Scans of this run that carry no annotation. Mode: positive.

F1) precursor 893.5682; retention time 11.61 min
(216.9606, 318) / (226.9485, 846) / (245.0908, 312) / (251.9526, 342) / (265.9625, 516) / (294.9490, 330) / (301.1856, 342) / (324.9019, 288) / (430.9099, 390) / (494.5654, 402) / (495.5656, 420) / (506.9551, 372) / (529.0323, 300) / (539.2372, 9999) / (540.2379, 4409) / (541.2427, 936) / (555.2259, 540) / (570.2520, 762) / (615.2548, 846) / (616.2661, 492) / (827.6940, 300) / (829.5811, 294)

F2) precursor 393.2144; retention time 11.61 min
(150.0249, 7167) / (184.8892, 6330) / (189.0968, 5998) / (226.9494, 9999) / (238.2438, 7499) / (252.9646, 6497) / (256.2611, 6330) / (323.1070, 6663) / (324.9341, 7832) / (375.2233, 8165) / (391.1593, 5831) / (391.1965, 7998) / (391.3227, 7333)

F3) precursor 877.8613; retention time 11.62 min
(226.9482, 2549) / (265.9598, 2573) / (362.9236, 996) / (494.5583, 867) / (533.2545, 1229) / (534.2557, 3518) / (535.2564, 1333) / (536.2625, 737) / (570.8496, 699) / (593.2706, 2315) / (594.2729, 3894) / (595.2749, 4191) / (596.2756, 1992) / (597.2804, 685) / (605.9001, 1086) / (673.8591, 737) / (719.5367, 699) / (741.8689, 776) / (815.4934, 879) / (873.5734, 9999) / (874.5800, 4514) / (875.5823, 1914)

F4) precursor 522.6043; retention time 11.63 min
(232.9771, 2895) / (235.2092, 4342) / (244.0948, 3026) / (257.0967, 2895) / (270.2428, 3290) / (270.3118, 9999) / (282.3204, 3222) / (311.2895, 3026) / (327.1867, 3091) / (388.8435, 6580) / (416.7113, 3157) / (448.7642, 3222) / (455.3076, 4012) / (455.3996, 3157) / (456.8534, 3091) / (485.2928, 3617) / (515.7316, 3222) / (519.5580, 3552) / (520.3204, 3091) / (520.4567, 2828) / (520.5363, 7697) / (520.6088, 7431)

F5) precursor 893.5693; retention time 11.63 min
(135.0829, 262) / (165.0161, 230) / (226.9486, 313) / (265.1660, 267) / (326.8890, 239) / (353.8017, 304) / (473.1577, 276) / (475.3292, 244) / (494.5646, 276) / (498.8937, 285) / (538.2230, 653) / (539.2372, 9999) / (539.4938, 244) / (540.2413, 3642) / (541.2454, 837) / (542.2554, 345) / (555.2339, 373) / (583.2158, 368) / (599.3729, 285) / (614.2452, 405) / (615.2542, 722) / (681.2004, 230)

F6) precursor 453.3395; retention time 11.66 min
(121.0607, 365) / (137.9321, 425) / (139.8814, 276) / (187.0341, 2683) / (187.8736, 328) / (188.0363, 708) / (197.0930, 283) / (224.0815, 291) / (238.8997, 291) / (242.2770, 291) / (263.2616, 268) / (264.9792, 328) / (267.1478, 350) / (268.2452, 268) / (321.2116, 343) / (330.1442, 410) / (347.1671, 320) / (393.2139, 373) / (405.2261, 320) / (444.9542, 276) / (451.3819, 380) / (453.3327, 9999)

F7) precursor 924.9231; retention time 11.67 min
(206.9711, 507) / (209.0436, 432) / (226.9473, 2497) / (256.9669, 516) / (303.3774, 535) / (319.1958, 460) / (362.9180, 770) / (431.9021, 432) / (494.5644, 9999) / (495.0371, 620) / (495.5663, 2544) / (496.5688, 648) / (498.8976, 441) / (516.2430, 498) / (521.2492, 976) / (522.5905, 601) / (560.2499, 488) / (583.8937, 526) / (588.2400, 469) / (651.8871, 441) / (867.7578, 423) / (922.0108, 751)

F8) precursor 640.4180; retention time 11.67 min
(96.0889, 1642) / (129.9855, 1715) / (158.9632, 1715) / (214.1185, 1642) / (226.9509, 2482) / (228.9551, 3832) / (239.1828, 1788) / (265.9650, 1642) / (283.2621, 1642) / (366.9932, 1715) / (392.0414, 1788) / (438.1664, 1934) / (440.1684, 1898) / (449.1835, 1715) / (456.7830, 2117) / (575.3931, 1825) / (637.3719, 2117) / (637.7003, 1751) / (638.2039, 2081) / (638.4135, 1788) / (638.6740, 1715) / (640.4120, 9999)

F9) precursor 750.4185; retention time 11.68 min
(693.3487, 495) / (695.3440, 253) / (709.3797, 9999) / (710.3830, 6581) / (711.3793, 6327) / (712.3815, 2149) / (713.3856, 554) / (746.8390, 272)

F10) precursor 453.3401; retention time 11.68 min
(140.1356, 1276) / (156.1521, 2127) / (187.0348, 9999) / (188.0371, 2622) / (189.0908, 1276) / (242.2861, 1560) / (248.2238, 1454) / (255.2848, 1417) / (255.9977, 1595) / (267.9614, 1631) / (288.1297, 1808) / (306.7003, 1772) / (320.8689, 1489) / (346.2365, 1489) / (389.1754, 1489) / (393.3386, 1737) / (401.0019, 1382) / (411.2982, 1240) / (412.1705, 1240) / (413.2714, 1631) / (422.7638, 1560) / (451.1955, 1454)

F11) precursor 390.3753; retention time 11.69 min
(144.9832, 6226) / (184.8926, 7046) / (252.8728, 9999) / (303.1033, 7209) / (349.1945, 7537) / (371.2360, 5571) / (387.2110, 7701) / (387.2519, 7046) / (388.1415, 5735) / (388.2474, 6062) / (388.3964, 4588)

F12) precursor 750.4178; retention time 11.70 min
(693.3455, 333) / (709.3773, 9999) / (710.3799, 4406) / (711.3760, 4585) / (712.3785, 1588) / (713.3843, 298) / (746.8353, 210)

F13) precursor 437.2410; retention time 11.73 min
(140.0125, 4817) / (146.9110, 4216) / (158.9619, 5902) / (184.8891, 9397) / (188.9818, 5542) / (214.2397, 5419) / (242.2912, 5300) / (243.9422, 4576) / (255.1661, 4699) / (299.0029, 5660) / (300.9781, 4576) / (302.1325, 5300) / (320.8607, 6020) / (329.2354, 5177) / (373.1594, 5779) / (380.3798, 4336) / (394.3993, 9999) / (395.4079, 3853) / (406.2021, 6143) / (434.2068, 7465) / (435.2136, 4576) / (435.3730, 5419)

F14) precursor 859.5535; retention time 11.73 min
(129.9848, 2883) / (219.0911, 2279) / (226.9485, 9999) / (245.0965, 2325) / (304.9865, 2046) / (313.2587, 1860) / (362.9181, 4232) / (368.9001, 2511) / (385.2631, 2325) / (391.2004, 1953) / (409.1719, 2000) / (430.9154, 4046) / (441.2935, 3628) / (442.3024, 2465) / (472.4025, 2000) / (495.5725, 2697) / (563.3463, 2325) / (600.3959, 1907) / (622.8998, 1907) / (719.8406, 2232) / (857.4976, 2046) / (857.6830, 2000)

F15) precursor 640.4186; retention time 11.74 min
(156.9333, 6361) / (158.9597, 5323) / (173.0945, 5194) / (200.0930, 5194) / (201.0683, 5323) / (243.1160, 5972) / (265.9651, 9999) / (301.1750, 6361) / (309.0283, 5194) / (333.9505, 5972) / (336.9178, 5194) / (353.3933, 5194) / (430.9242, 5323) / (448.9070, 6751) / (450.1983, 5194) / (463.2820, 6622) / (553.3010, 9867) / (569.3106, 6490) / (593.5926, 5583) / (637.4773, 5712) / (638.2198, 7400) / (638.6893, 5840)

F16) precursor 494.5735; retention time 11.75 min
(226.9501, 9999) / (242.2818, 6647)

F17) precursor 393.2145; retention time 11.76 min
(104.0431, 5477) / (123.0989, 7940) / (128.1492, 6572) / (158.9613, 9999) / (167.0399, 6709) / (189.0840, 6299) / (198.1810, 6299) / (208.9539, 5340) / (210.1063, 5477) / (240.2578, 4931) / (250.9244, 6436) / (271.0750, 4791) / (326.9328, 5886) / (373.8953, 7122) / (390.1631, 6299) / (391.1662, 6845) / (391.1957, 4654)

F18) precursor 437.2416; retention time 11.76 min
(130.1587, 5727) / (148.9789, 4829) / (184.0193, 5280) / (184.8897, 4044) / (186.2182, 5504) / (214.2521, 6288) / (233.1143, 5614) / (242.0628, 4492) / (243.1106, 3931) / (251.2839, 4492) / (256.0897, 6065) / (266.9651, 4154) / (283.2983, 4044) / (301.1656, 5614) / (320.8639, 8195) / (369.1039, 4268) / (371.1613, 4154) / (378.1639, 4044) / (394.4117, 9999) / (419.2227, 4382) / (434.2662, 4268) / (435.1792, 4154)

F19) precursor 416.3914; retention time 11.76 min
(149.0177, 5222) / (150.0302, 7162) / (165.0957, 9252) / (199.0983, 5819) / (226.9533, 7313) / (229.1052, 6566) / (277.9206, 5969) / (285.2379, 5819) / (349.1825, 9548) / (350.1873, 5969) / (371.2236, 7463) / (414.2273, 4774) / (414.2688, 9999) / (414.3184, 5671)

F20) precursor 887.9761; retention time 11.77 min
(215.0948, 232) / (218.0796, 257) / (226.9487, 721) / (259.0316, 283) / (337.1110, 278) / (362.9256, 556) / (430.9097, 330) / (474.9396, 242) / (494.5641, 1611) / (495.5717, 489) / (496.5820, 664) / (510.1971, 232) / (510.8761, 304) / (515.8863, 278) / (539.2393, 9999) / (540.2358, 638) / (542.2814, 237) / (570.2502, 335) / (571.2903, 237) / (614.2416, 232) / (615.2618, 288) / (790.3431, 252)

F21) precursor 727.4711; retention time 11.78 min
(158.9665, 925) / (186.1043, 890) / (226.9542, 995) / (234.1123, 995) / (235.0970, 768) / (252.8673, 785) / (259.1118, 837) / (318.8576, 995) / (320.8636, 1012) / (371.0224, 1030) / (454.8617, 837) / (587.8385, 837) / (590.8293, 873) / (651.4368, 908) / (661.4879, 820) / (674.7659, 768) / (685.4251, 1327) / (686.4271, 1169) / (723.5149, 1204) / (724.5236, 820) / (725.3639, 1483) / (727.4619, 9999)

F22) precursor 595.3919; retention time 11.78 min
(186.0825, 1867) / (226.9470, 6534) / (254.8683, 2223) / (256.2683, 1956) / (256.3002, 1867) / (282.3127, 1823) / (310.3114, 2134) / (362.9218, 3602) / (388.8396, 3023) / (462.8470, 1867) / (494.5652, 2357) / (506.5536, 1823) / (509.2792, 2179) / (513.2140, 1823) / (525.2532, 1912) / (525.2873, 9999) / (575.2205, 1867) / (576.6125, 3290) / (592.3833, 3201) / (593.2667, 2578) / (593.3373, 2000) / (593.3748, 3467)

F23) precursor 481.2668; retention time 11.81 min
(195.1000, 952) / (205.0825, 884) / (228.2688, 862) / (239.2472, 906) / (249.1057, 952) / (254.2864, 952) / (256.3049, 657) / (282.8734, 929) / (299.0800, 839) / (306.8816, 929) / (342.8636, 975) / (342.9225, 884) / (344.9120, 839) / (355.3320, 793) / (357.3382, 793) / (397.1452, 862) / (441.2979, 1904) / (454.3738, 816) / (462.2779, 816) / (479.3229, 906) / (481.2603, 9999)

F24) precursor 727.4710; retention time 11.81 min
(119.0803, 5057) / (132.9934, 5057) / (158.9693, 6352) / (165.0218, 5293) / (181.9491, 5057) / (191.1421, 5529) / (226.9490, 8584) / (232.2190, 5644) / (252.8749, 5293) / (265.9615, 8354) / (294.9433, 6703) / (312.9502, 4939) / (352.1090, 5411) / (498.9000, 5644) / (509.3753, 5175) / (523.0952, 5411) / (658.3676, 5057) / (666.4937, 6000) / (683.4850, 5411) / (685.4276, 9999) / (686.4184, 6000) / (695.4512, 6116)

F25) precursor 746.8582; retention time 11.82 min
(693.3484, 360) / (694.3522, 209) / (709.3808, 9999) / (710.3834, 2959) / (711.3807, 1355)

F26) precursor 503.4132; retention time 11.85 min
(111.1165, 4709) / (141.0531, 3142) / (177.1163, 3082) / (197.9727, 2385) / (228.9572, 2965) / (253.8772, 2500) / (362.9194, 2965) / (411.2564, 2500) / (421.1801, 3082) / (432.0326, 2908) / (437.2329, 9999) / (457.2831, 4012) / (458.3946, 2908) / (459.9488, 2500) / (487.6534, 2443) / (493.2336, 2850) / (500.3916, 2908) / (500.5166, 5640) / (501.2597, 4943) / (501.3099, 2965) / (501.3736, 3023) / (501.5182, 3955)

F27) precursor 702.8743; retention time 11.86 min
(147.1152, 1307) / (158.9626, 2697) / (226.9494, 9999) / (227.9524, 828) / (257.1253, 894) / (285.1096, 878) / (289.0952, 1904) / (345.1594, 5048) / (346.1660, 1606) / (361.1350, 994) / (362.9222, 5859) / (363.9265, 1076) / (401.2191, 2780) / (403.2316, 878) / (417.1989, 944) / (430.9099, 8046) / (431.9063, 1457) / (432.9266, 828) / (469.9291, 994) / (498.9014, 2683) / (566.8837, 1407) / (634.8764, 1341)

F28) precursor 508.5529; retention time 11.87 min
(130.9716, 2331) / (184.8920, 2279) / (185.0842, 2279) / (214.1089, 2435) / (256.2579, 2590) / (259.2040, 2539) / (285.2938, 2279) / (300.9888, 2227) / (304.9741, 2435) / (305.1571, 2279) / (332.1747, 2227) / (338.3334, 2279) / (370.9102, 2539) / (375.1848, 2798) / (437.2347, 3989) / (438.2478, 7875) / (441.2982, 5129) / (465.3754, 3056) / (487.1920, 2643) / (505.4142, 9999) / (506.4254, 2227) / (506.5162, 3213)

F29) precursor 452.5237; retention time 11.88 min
(109.0644, 735) / (109.1001, 735) / (123.1171, 513) / (140.0394, 679) / (143.1442, 804) / (207.0373, 638) / (214.2500, 499) / (228.2664, 1304) / (234.9940, 652) / (256.3011, 1027) / (268.8557, 555) / (301.0771, 624) / (316.1704, 583) / (337.8013, 790) / (366.1213, 610) / (371.1540, 610) / (380.2623, 735) / (385.2386, 541) / (398.8935, 513) / (449.2796, 513) / (449.3912, 513) / (452.5179, 9999)

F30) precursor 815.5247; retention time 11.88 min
(133.0006, 6391) / (158.9782, 3795) / (226.9512, 9999) / (227.9508, 3795) / (255.0249, 4813) / (266.1213, 4167) / (271.0008, 4257) / (296.9883, 3888) / (325.0583, 4444) / (333.9603, 5000) / (341.2375, 3795) / (362.9238, 6391) / (458.7683, 4074) / (480.9113, 4444) / (491.3069, 3981) / (498.9086, 3981) / (537.9126, 4444) / (539.2475, 4444) / (542.9467, 3795) / (547.3475, 4444) / (729.5760, 3705) / (813.6336, 6204)

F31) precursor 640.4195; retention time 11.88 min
(108.0772, 2657) / (134.9982, 2468) / (158.9624, 5063) / (186.0804, 2976) / (221.1213, 2531) / (226.9493, 4177) / (238.1348, 2468) / (265.9600, 7405) / (292.1479, 2531) / (385.2698, 2847) / (409.2675, 2847) / (481.1078, 2531) / (502.1971, 2531) / (503.4157, 2594) / (553.2971, 2847) / (569.3131, 9999) / (570.3134, 4114) / (579.8956, 2468) / (636.7264, 2594) / (637.4719, 2785) / (638.5898, 2594) / (638.6779, 2785)

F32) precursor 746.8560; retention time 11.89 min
(693.3490, 623) / (694.3540, 256) / (709.3817, 9999) / (710.3831, 2656) / (711.3810, 1555) / (746.8466, 341)

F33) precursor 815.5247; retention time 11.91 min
(129.9866, 6322) / (158.9599, 9999) / (226.9470, 6779) / (228.9526, 5745) / (236.7946, 5745) / (244.1617, 6206) / (265.9627, 5975) / (335.1180, 5171) / (362.9297, 7470) / (430.9062, 9078) / (431.9238, 5058) / (494.5682, 4941) / (513.6624, 5862) / (522.6054, 5632) / (611.9109, 4941) / (745.4373, 4828) / (745.7770, 4941) / (745.8857, 4941) / (769.5253, 4941) / (796.5810, 5171) / (813.4395, 6666) / (813.4824, 5171)

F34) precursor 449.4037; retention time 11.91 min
(149.0208, 5057) / (158.9632, 4586) / (176.9692, 4939) / (177.8520, 5528) / (226.9521, 5057) / (242.9255, 4821) / (243.9440, 5057) / (259.2121, 4236) / (320.1217, 5528) / (380.1498, 4821) / (382.1354, 6231) / (402.8986, 4586) / (407.3372, 4468) / (446.2492, 5646) / (446.2913, 5410) / (446.7741, 5996) / (447.1391, 3176) / (447.1893, 4821) / (447.2292, 7058) / (447.2686, 9999) / (447.2981, 5528)

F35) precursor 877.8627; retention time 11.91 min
(216.9203, 586) / (226.9529, 1537) / (362.9220, 810) / (441.2976, 698) / (460.2216, 615) / (461.2284, 1070) / (533.0170, 615) / (533.2547, 633) / (534.2585, 3193) / (535.2606, 3454) / (536.2653, 1825) / (537.9188, 717) / (563.2656, 652) / (592.2706, 1136) / (593.2726, 3921) / (594.2778, 7411) / (595.2847, 6860) / (596.2844, 2673) / (872.5839, 615) / (873.5795, 9999) / (874.5886, 8183) / (875.5833, 2104)

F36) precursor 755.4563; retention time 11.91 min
(216.9299, 226) / (226.9538, 318) / (597.0110, 229) / (624.8434, 351) / (655.3218, 366) / (656.3189, 300) / (656.5290, 270) / (695.3471, 925) / (696.3504, 606) / (709.3782, 396) / (710.3863, 4382) / (711.3817, 9999) / (712.3835, 5410) / (713.3839, 1572) / (714.3972, 555) / (715.4144, 222) / (739.4907, 229) / (751.4171, 281) / (752.4257, 303) / (755.4582, 717)

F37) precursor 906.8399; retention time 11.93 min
(226.9495, 9999) / (362.9256, 2700) / (430.9137, 3569) / (469.9299, 1048) / (494.5603, 3889) / (498.8952, 2042) / (503.2447, 1492) / (537.9036, 1048) / (563.2593, 1225) / (566.2520, 1066) / (566.8840, 2593) / (605.8953, 1350) / (608.2612, 1190) / (625.2602, 1474) / (634.8697, 3713) / (702.8691, 4245) / (741.8829, 1616) / (770.8555, 3818) / (771.8463, 1439) / (838.8611, 1954) / (903.5644, 7529) / (904.5695, 6679)

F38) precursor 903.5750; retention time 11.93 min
(158.9645, 4353) / (226.9506, 9999) / (265.9646, 1875) / (362.9219, 3813) / (430.9117, 2026) / (494.5622, 2134) / (496.5666, 1551) / (537.2518, 1422) / (538.2619, 1444) / (539.2580, 2607) / (565.2401, 1723) / (566.2449, 1357) / (575.2620, 1551) / (625.2680, 1337) / (628.2344, 1487) / (634.8747, 1337) / (702.8651, 1638) / (703.8711, 1357) / (770.8474, 2004) / (839.4780, 1551) / (901.5466, 1918) / (903.5664, 5322)

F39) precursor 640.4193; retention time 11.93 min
(128.9505, 2126) / (165.0142, 2172) / (201.0975, 2081) / (231.0922, 1991) / (283.2644, 2172) / (292.9710, 1855) / (301.1696, 1900) / (311.2906, 3439) / (336.9157, 2218) / (401.9345, 2081) / (409.3108, 1855) / (461.9016, 2218) / (529.0620, 2263) / (569.3107, 2624) / (575.4119, 1855) / (637.3842, 2579) / (637.7134, 2126) / (637.9848, 2263) / (638.4299, 2986) / (638.5431, 2218) / (638.6759, 1855) / (640.4105, 9999)

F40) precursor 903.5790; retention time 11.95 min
(158.9673, 1498) / (226.9490, 9999) / (265.9568, 1442) / (294.9392, 1719) / (362.9233, 3457) / (430.9144, 3991) / (460.2166, 1017) / (494.5583, 2329) / (498.8966, 2274) / (522.2529, 1035) / (537.2466, 2199) / (539.2524, 1516) / (549.2648, 998) / (565.2385, 1164) / (566.2631, 1627) / (566.8868, 2846) / (625.2656, 2883) / (634.8718, 3825) / (702.8630, 3938) / (770.8431, 4306) / (838.8286, 1478) / (901.5477, 1442)

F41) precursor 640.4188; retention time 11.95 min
(129.9874, 3581) / (130.1622, 4251) / (164.0360, 3356) / (226.9510, 5669) / (229.0719, 3133) / (230.9736, 3207) / (232.9865, 3207) / (239.9615, 3283) / (245.1223, 3133) / (252.8701, 4474) / (283.2562, 2984) / (287.1376, 2984) / (294.9392, 3506) / (377.1695, 3057) / (469.9470, 3133) / (569.3039, 9999) / (570.3656, 3432) / (571.4329, 3581) / (607.3915, 3506) / (636.5814, 3133) / (637.3632, 4251) / (637.6917, 3283)

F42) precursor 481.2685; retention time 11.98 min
(107.9670, 1925) / (125.1298, 1777) / (172.0464, 1815) / (244.9228, 1518) / (251.2583, 1667) / (262.9604, 1740) / (265.1596, 2110) / (280.0877, 1482) / (281.9060, 1333) / (311.3107, 1740) / (315.1750, 1777) / (379.2090, 1482) / (400.4191, 1333) / (438.3428, 4185) / (439.3494, 1667) / (441.2910, 4185) / (442.1316, 1889) / (462.7860, 1482) / (477.7190, 2037) / (479.2036, 1407) / (479.2399, 1518) / (479.4043, 9999)

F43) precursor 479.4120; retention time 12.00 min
(135.1136, 4598) / (209.0407, 4515) / (226.9569, 5082) / (243.7571, 4194) / (256.3017, 4436) / (316.2654, 4838) / (410.0846, 3871) / (431.5259, 3952) / (439.3513, 8148) / (441.2926, 9274) / (442.3510, 4194) / (444.2534, 3871) / (447.2706, 4194) / (459.2892, 4355) / (476.2944, 5082) / (476.4850, 4838) / (477.1581, 3871) / (477.2321, 9999) / (477.2955, 4598) / (477.3496, 4032) / (477.4137, 5807) / (477.4940, 8226)

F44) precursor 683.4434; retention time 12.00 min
(137.0173, 8847) / (156.9841, 6556) / (165.0143, 8357) / (175.0097, 8357) / (221.0854, 7373) / (226.9503, 6556) / (244.9705, 8521) / (260.1160, 6719) / (303.1349, 7209) / (339.2581, 7209) / (342.0058, 7209) / (362.9362, 7209) / (363.9227, 6883) / (372.1817, 6883) / (445.1432, 7373) / (494.5500, 9999) / (498.8878, 7209) / (614.3331, 8521) / (622.8785, 9011) / (637.7741, 7536) / (680.5387, 8357) / (681.4561, 8030)

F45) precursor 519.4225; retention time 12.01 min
(107.9653, 1561) / (158.9603, 1561) / (226.9689, 1395) / (259.1219, 1993) / (268.2971, 1428) / (270.3134, 4785) / (284.3284, 1395) / (320.8586, 1428) / (330.8463, 1395) / (436.9383, 1528) / (451.2530, 1395) / (453.0432, 1462) / (455.4356, 1628) / (457.1277, 1462) / (496.5521, 1628) / (503.3119, 2756) / (504.3484, 2126) / (516.5159, 1993) / (517.2129, 3056) / (517.3149, 2856) / (517.3748, 6908) / (519.4164, 9999)

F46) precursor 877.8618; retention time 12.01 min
(226.9505, 1262) / (265.9608, 1499) / (449.3524, 526) / (460.2095, 640) / (462.2294, 552) / (533.2510, 1236) / (534.2582, 2866) / (535.2622, 3698) / (536.2650, 1017) / (592.2582, 622) / (593.2676, 2514) / (594.2778, 8676) / (595.2781, 5312) / (596.2769, 2375) / (597.2826, 684) / (608.8781, 657) / (741.8874, 710) / (872.5724, 815) / (873.5789, 9999) / (874.5843, 5190) / (875.5951, 2348) / (875.7147, 649)

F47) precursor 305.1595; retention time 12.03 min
(270.0187, 2571) / (290.0701, 3144) / (293.0336, 3428) / (294.3537, 4285) / (303.1235, 9999) / (303.1509, 3643) / (303.1878, 3215) / (303.2133, 3572)

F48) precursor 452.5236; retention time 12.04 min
(91.0746, 5357) / (192.1797, 4107) / (229.2830, 3126) / (287.1385, 3750) / (319.0056, 3304) / (405.2586, 3214) / (412.3291, 3661) / (419.2733, 9999) / (427.4474, 4197) / (433.4351, 4107) / (449.2189, 3928) / (449.3750, 4107) / (450.2806, 7054) / (450.4853, 3750)

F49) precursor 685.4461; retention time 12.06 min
(140.0461, 647) / (159.0459, 647) / (193.1188, 684) / (226.9621, 1294) / (265.9715, 635) / (268.2128, 562) / (277.2186, 525) / (277.9814, 562) / (285.0275, 513) / (385.3037, 513) / (394.8085, 562) / (398.8567, 549) / (431.0263, 537) / (432.2875, 549) / (552.3451, 659) / (566.9164, 537) / (597.3568, 831) / (613.3684, 623) / (614.3665, 831) / (617.3925, 696) / (648.9778, 537) / (683.4659, 9999)

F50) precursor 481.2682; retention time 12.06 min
(129.9945, 6405) / (189.1727, 4830) / (226.9650, 8541) / (231.9517, 4382) / (242.2859, 6291) / (257.0934, 5619) / (262.0552, 5166) / (285.1417, 4830) / (291.1590, 5953) / (294.0222, 6515) / (309.1152, 5057) / (341.1361, 4270) / (363.9558, 5395) / (391.2139, 4044) / (441.3208, 3034) / (442.3276, 9999) / (446.8022, 5505) / (478.2984, 7525) / (479.2691, 4382) / (479.3640, 4156) / (479.4283, 9999)

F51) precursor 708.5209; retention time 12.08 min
(226.9531, 1026) / (383.1376, 1575) / (431.9218, 549) / (439.2054, 5659) / (440.2093, 1305) / (441.2138, 549) / (495.2638, 9999) / (496.2655, 5380) / (497.2690, 1719) / (551.3264, 8227) / (552.3325, 3491) / (553.3413, 1278) / (569.2947, 630) / (607.3903, 2917) / (608.4084, 1728) / (609.3893, 594) / (639.4066, 765) / (663.4560, 9506) / (664.4601, 5605) / (665.4559, 1521) / (705.8173, 504) / (708.5124, 9965)

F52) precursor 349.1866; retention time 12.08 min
(214.0840, 555) / (226.9542, 583) / (249.3106, 526) / (347.1533, 1578) / (347.2159, 740) / (347.2493, 569) / (349.1845, 9999)

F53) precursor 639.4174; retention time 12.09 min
(108.0796, 1095) / (215.0461, 332) / (222.1436, 423) / (226.2561, 332) / (226.9533, 1141) / (265.9571, 680) / (282.3054, 340) / (362.9330, 453) / (393.2372, 408) / (430.7455, 385) / (430.9088, 619) / (520.4644, 363) / (530.8318, 340) / (534.5481, 347) / (566.8976, 491) / (569.3111, 785) / (570.3221, 642) / (572.9572, 400) / (636.4489, 514) / (637.3997, 619) / (637.4536, 415) / (639.4091, 9999)

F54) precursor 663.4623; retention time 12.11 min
(139.1115, 593) / (184.9371, 539) / (227.0083, 1174) / (327.1564, 539) / (363.0124, 995) / (383.2341, 3037) / (431.0198, 1079) / (439.3101, 3376) / (440.3122, 2031) / (441.3181, 635) / (466.0284, 571) / (494.2124, 624) / (495.3864, 9999) / (496.3944, 1640) / (497.3883, 751) / (551.4569, 1704) / (552.4728, 741) / (607.5300, 1788) / (608.5432, 1079) / (650.5560, 677) / (661.5623, 1111) / (661.6346, 709)

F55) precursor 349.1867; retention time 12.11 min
(209.0833, 7658) / (244.9712, 8506) / (266.0360, 9999) / (277.1867, 9358) / (347.2406, 9358)

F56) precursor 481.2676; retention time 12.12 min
(108.1138, 8557) / (109.1470, 5397) / (121.1319, 7108) / (156.1806, 5791) / (235.2617, 4868) / (248.7806, 5528) / (255.1409, 5000) / (266.0193, 4737) / (267.2425, 8422) / (278.9924, 6185) / (318.2469, 5265) / (345.1114, 9999) / (349.2506, 5791) / (364.1447, 5000) / (391.2274, 5791) / (395.2735, 6317) / (441.3586, 5131) / (441.4038, 5000) / (442.4173, 6054) / (478.9044, 6711) / (479.3301, 6583) / (479.3930, 5660)

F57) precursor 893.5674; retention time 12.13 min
(227.0632, 3298) / (227.2648, 1100) / (228.2603, 1319) / (229.1733, 880) / (229.2144, 1438) / (229.2493, 1844) / (230.2438, 1083) / (231.1971, 3469) / (232.1994, 1371) / (233.1961, 897) / (285.1328, 863) / (496.8173, 863) / (539.5030, 9999) / (540.5096, 6376) / (583.5152, 1302) / (615.5750, 931) / (635.1801, 1100) / (661.1521, 880) / (677.4113, 998) / (693.8260, 914) / (703.1882, 1269) / (890.0161, 1100)

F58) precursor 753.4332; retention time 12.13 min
(91.0272, 407) / (94.1084, 2330) / (227.0583, 1820) / (246.2105, 431) / (315.3481, 423) / (419.4556, 646) / (419.9517, 479) / (420.9673, 550) / (523.6024, 439) / (538.1841, 407) / (552.6058, 487) / (552.8820, 471) / (584.5887, 391) / (683.7714, 687) / (685.7692, 9999) / (686.7737, 6010) / (687.7751, 926) / (709.7266, 1667) / (710.7219, 1085) / (711.7277, 1572) / (712.7181, 455) / (751.8522, 535)

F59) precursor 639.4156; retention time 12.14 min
(122.1541, 2718) / (155.1382, 2256) / (159.0356, 4305) / (161.0454, 2256) / (205.2088, 2256) / (227.0580, 4203) / (261.2624, 2718) / (266.1180, 2563) / (271.1067, 2307) / (287.2748, 2409) / (295.0766, 2462) / (402.1881, 2665) / (431.1346, 2409) / (433.1198, 2614) / (473.1574, 2409) / (507.5331, 2563) / (553.5860, 2358) / (569.5853, 9999) / (570.6033, 5229) / (571.7028, 2256) / (606.9793, 2358) / (636.7040, 2307)

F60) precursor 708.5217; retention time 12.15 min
(383.3268, 240) / (439.4185, 1244) / (440.4206, 408) / (495.5089, 5469) / (496.5127, 1301) / (497.5150, 384) / (551.5986, 2403) / (552.6035, 856) / (607.6877, 1203) / (608.6940, 521) / (663.7811, 9999) / (664.7841, 3860) / (665.7872, 901)

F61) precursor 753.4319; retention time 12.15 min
(94.1124, 1571) / (95.1318, 428) / (227.0606, 978) / (266.0968, 765) / (349.1513, 395) / (363.1071, 469) / (381.2727, 370) / (419.4520, 715) / (485.5901, 411) / (613.6456, 460) / (683.4896, 411) / (683.7676, 493) / (684.7980, 477) / (685.7722, 9999) / (686.6734, 387) / (686.7726, 4326) / (687.7773, 1167) / (709.7332, 1291) / (710.7256, 584) / (711.7236, 1200) / (712.7377, 757) / (751.8348, 608)

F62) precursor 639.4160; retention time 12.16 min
(157.2062, 4040) / (161.0434, 4344) / (165.0982, 4546) / (171.1486, 4443) / (201.1460, 4947) / (227.0624, 7171) / (228.0568, 8383) / (266.0930, 7171) / (324.3569, 4546) / (348.3371, 4142) / (363.1000, 4443) / (371.3671, 5860) / (373.1801, 5052) / (456.5360, 5052) / (482.5285, 4142) / (510.8142, 4142) / (553.5536, 4241) / (565.1548, 4748) / (569.5884, 9999) / (570.5858, 6264) / (570.6249, 4546) / (636.7646, 7775)

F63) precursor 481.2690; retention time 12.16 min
(168.1769, 2530) / (227.0598, 2169) / (309.3119, 3011) / (331.7886, 2650) / (372.3537, 2409) / (373.3916, 3132) / (385.3810, 2349) / (411.2955, 2289) / (411.4247, 2530) / (441.5141, 9999) / (442.5133, 4458) / (449.1266, 2771) / (464.7469, 1566) / (474.5438, 3431) / (478.5717, 2349) / (478.7271, 3672) / (478.7657, 2349) / (479.4724, 1625)

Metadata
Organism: Cyanobacteria
Mass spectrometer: maXis
Preparation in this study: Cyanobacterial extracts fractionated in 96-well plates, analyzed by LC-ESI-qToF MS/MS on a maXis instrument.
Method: LC-ESI-qToF MS/MS, maXis
Project: Cyanobacteria
